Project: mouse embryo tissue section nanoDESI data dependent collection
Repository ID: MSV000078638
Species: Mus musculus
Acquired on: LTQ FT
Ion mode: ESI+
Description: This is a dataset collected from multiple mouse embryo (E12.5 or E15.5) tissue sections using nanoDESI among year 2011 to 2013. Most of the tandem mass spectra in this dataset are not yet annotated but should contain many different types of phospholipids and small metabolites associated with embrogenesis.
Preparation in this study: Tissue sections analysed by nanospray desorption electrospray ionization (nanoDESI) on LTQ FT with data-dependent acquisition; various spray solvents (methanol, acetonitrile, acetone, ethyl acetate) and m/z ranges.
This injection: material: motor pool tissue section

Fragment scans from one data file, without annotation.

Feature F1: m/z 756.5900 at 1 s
>30%: [697.4175]
5-30%: [696.3762, 573.5730, 572.6140, 551.4989]

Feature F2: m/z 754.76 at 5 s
>30%: [695.4340]
5-30%: [696.3954, 694.6895, 571.4944]
<5%: [572.4679, 570.8634, 549.4162]

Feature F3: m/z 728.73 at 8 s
>30%: [669.2788]
5-30%: [670.3856, 546.5169, 545.4429]
<5%: [603.4271, 544.6974, 523.4154]

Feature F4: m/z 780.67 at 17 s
>30%: [721.3745, 597.4205]
5-30%: [722.4305, 720.6041, 598.5211]
<5%: [737.4501, 655.4706, 575.5390, 524.3185, 523.2418, 522.2639, 496.3501]

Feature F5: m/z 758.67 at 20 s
>30%: [698.3591]
5-30%: [699.4148, 574.5132]
<5%: [575.4839, 573.6198, 552.5402]

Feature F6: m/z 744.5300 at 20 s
>30%: [685.4125, 684.7187]
5-30%: [683.8451]
<5%: [686.4965, 561.2833, 560.4722]

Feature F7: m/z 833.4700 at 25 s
>30%: [774.4731, 773.5057, 772.6091]
5-30%: [775.4078, 758.6638, 757.5759, 756.4854, 747.5582, 650.4006, 649.4708]
<5%: [759.6714, 745.6130, 651.2167, 576.1660]

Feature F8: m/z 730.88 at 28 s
>30%: [670.4742]
5-30%: [672.4190, 671.4225, 669.7281, 546.4642, 545.6500]
<5%: [547.4852, 524.5146, 523.7503]

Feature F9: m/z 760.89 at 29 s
>30%: [701.3849, 700.4204, 699.7531]
5-30%: [715.0076, 702.4966, 637.4807, 576.5373, 575.7148]
<5%: [742.7435, 718.5425, 717.5983, 577.3862, 480.2486, 478.2209]

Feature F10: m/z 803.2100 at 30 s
>30%: [744.4441, 743.4205, 742.4532]
5-30%: [745.5575, 741.7761, 728.2372, 618.2255]
<5%: [759.7374, 758.5090, 729.2523, 726.7252, 715.5909, 619.3157, 522.2784]

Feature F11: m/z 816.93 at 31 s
>30%: [757.4301, 756.4373]
5-30%: [758.4419, 755.6458, 632.3688]
<5%: [773.7419, 759.3839, 742.4773, 633.4376]

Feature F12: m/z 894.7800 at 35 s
>30%: [783.4763, 782.5409]
5-30%: [836.5216, 835.5336, 834.4319, 826.5385, 820.5573, 812.5773, 808.4401, 807.2900, 798.6233, 781.9238, 757.6672, 756.5510]

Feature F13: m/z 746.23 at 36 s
>30%: [687.5371, 686.4648, 685.6448]
5-30%: [727.7216, 703.6901, 702.8845, 672.5661, 621.5475, 562.5763, 465.3077, 463.3456]
<5%: [704.3573, 655.4749, 647.7660]

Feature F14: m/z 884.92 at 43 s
>30%: [810.5140, 773.6052, 772.3864, 756.5465]
5-30%: [827.6964, 824.5978, 805.8585, 802.3528, 784.4199, 783.5555, 770.5582, 757.2751, 751.9786, 714.0144]

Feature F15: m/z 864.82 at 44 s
>30%: [806.5470, 805.4768, 804.6321, 783.5197, 782.4596]
5-30%: [807.6117, 803.5488, 797.5955, 796.5632, 754.5518, 753.7622, 752.5111, 682.6348, 681.6022]

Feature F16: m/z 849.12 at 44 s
>30%: [790.4728, 789.4612]
5-30%: [788.6011, 787.7271, 774.7146, 773.5377, 772.5973, 665.5575]
<5%: [781.6523, 780.5743, 771.4801, 717.0184, 664.5623, 646.3341]

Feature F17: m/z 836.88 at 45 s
>30%: [778.5084, 777.5042, 776.7102]
5-30%: [793.6724, 779.5950, 775.5975, 768.3840, 755.5238, 754.5181, 753.7537, 748.4904, 725.6205, 653.4521, 652.5468]

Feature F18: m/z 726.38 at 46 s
>30%: [667.3850, 666.3952]
5-30%: [602.6967, 601.4907, 543.3676]
<5%: [668.3542, 579.6429, 542.4196]

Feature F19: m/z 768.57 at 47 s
>30%: [709.5186, 708.8668]
5-30%: [725.6295, 710.6141, 643.4733, 585.4614, 563.3959]
<5%: [724.7122, 644.6037]

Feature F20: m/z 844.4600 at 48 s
>30%: [785.5155, 784.5354, 783.5120, 770.5314]
5-30%: [786.5125, 782.8391, 775.2067, 769.5983, 768.6499, 758.4871, 757.5751, 724.6833, 661.4081, 560.2455]

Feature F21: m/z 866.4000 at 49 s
>30%: [808.5524, 807.4586, 806.4102, 805.3890, 798.5018, 784.6278, 783.5760, 782.4805, 754.4720]
5-30%: [797.8740, 755.5469, 753.5221, 752.3278, 682.5315]

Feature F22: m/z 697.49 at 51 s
>30%: [573.4763]
5-30%: [639.4724, 637.2477, 574.5302, 572.6472, 552.5482, 551.4663, 415.2491]
<5%: [653.2697, 638.2988, 607.8329, 550.8447, 549.9270, 441.2632]

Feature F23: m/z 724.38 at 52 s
>30%: [600.4729, 599.4460]
5-30%: [681.4763, 666.4444, 665.3798, 664.5395, 578.5471, 577.5007]
<5%: [663.8751, 601.5435, 541.4775, 441.3585, 415.2402, 372.0982]

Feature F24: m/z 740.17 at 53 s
>30%: [681.4086, 616.5497, 615.4205]
5-30%: [697.4716, 680.3339, 557.4386, 556.4845]
<5%: [696.4467, 682.5231, 679.1168, 664.8217, 599.5820, 415.4285, 388.0676]

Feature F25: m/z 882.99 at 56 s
>30%: [824.4868, 799.4331, 798.5784, 771.4829, 770.3276, 756.4725]
5-30%: [825.5068, 823.4873, 822.2327, 814.4546, 800.4532, 784.9100, 755.4449, 754.4990]

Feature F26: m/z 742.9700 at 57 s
>30%: [684.4119, 683.4459, 682.6310]
5-30%: [698.2184, 681.7921, 617.6264, 559.3907]
<5%: [699.3237, 619.4391, 618.6435, 560.5048, 537.6420]

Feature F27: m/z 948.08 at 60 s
>30%: [888.5370, 887.7988, 799.4908, 783.6493, 683.2785, 303.0624]
5-30%: [872.7838, 820.5405, 801.5411, 800.4988, 798.3552, 784.5958, 723.3331, 287.1582]

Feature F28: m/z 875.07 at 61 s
>30%: [815.4509, 800.4622, 799.4633, 798.4926, 756.4351, 728.5291]
5-30%: [817.5441, 816.4799, 814.4813, 801.5641, 787.4899, 786.3906, 762.5514, 757.5988]

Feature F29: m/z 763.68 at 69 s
>30%: [720.5004, 719.3999, 506.2543, 480.2881, 441.1095]
5-30%: [744.4362, 721.4658, 705.1563, 703.2683, 639.4427, 508.2233, 507.3609, 463.1963, 415.2582]

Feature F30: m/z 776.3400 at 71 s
>30%: [717.2577, 716.4270, 715.6085]
5-30%: [758.4091, 733.4655, 732.4806, 729.9763, 718.7079, 717.9346, 701.9469, 700.0698, 658.9097, 651.5495, 593.4402]
